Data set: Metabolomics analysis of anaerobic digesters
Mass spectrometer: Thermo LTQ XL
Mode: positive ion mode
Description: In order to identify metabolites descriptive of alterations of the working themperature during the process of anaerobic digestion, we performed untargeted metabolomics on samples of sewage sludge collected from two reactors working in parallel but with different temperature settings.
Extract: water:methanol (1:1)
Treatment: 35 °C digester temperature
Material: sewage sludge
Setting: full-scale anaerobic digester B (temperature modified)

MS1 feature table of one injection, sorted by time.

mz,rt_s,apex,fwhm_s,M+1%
112.895,427,1.2e4,35,-
539.245,427,1.1e4,18,-
537.330,427,1.1e4,24,-
520.375,427,8.4e3,7,-
326.066,428,1.3e4,16,-
302.305,429,6.5e4,22,23
372.347,429,4.1e4,16,-
390.357,429,2.3e4,18,-
176.139,429,2.0e4,13,-
274.268,429,1.7e4,6,-
344.315,429,9.5e3,11,-
244.263,430,1.9e5,7,13
320.294,430,2.2e4,7,-
630.442,430,1.3e4,8,-
325.227,430,1.2e4,8,-
111.067,430,1.1e4,6,-
207.159,430,1.1e4,15,-
429.318,430,1.0e4,16,-
536.326,431,4.6e4,22,-
370.331,431,3.9e4,19,-
344.167,431,1.7e4,10,-
219.215,431,8.9e3,7,-
123.091,432,1.3e5,26,-
165.109,432,9.4e4,11,-
264.196,432,1.2e4,11,-
214.253,433,2.3e4,10,-
541.282,433,1.4e4,9,-
314.269,433,1.2e4,5,-
60.044,434,3.5e5,9,-
218.211,434,4.6e4,11,-
228.268,434,2.3e4,8,-
81.988,434,1.2e4,11,-
566.426,434,9.1e3,6,-
585.287,435,4.4e4,14,26
572.399,435,1.4e4,12,-
646.456,435,1.3e4,6,-
288.253,435,1.3e5,17,16
564.358,435,1.2e5,16,23
258.279,435,2.1e4,12,-
262.201,435,1.5e4,25,-
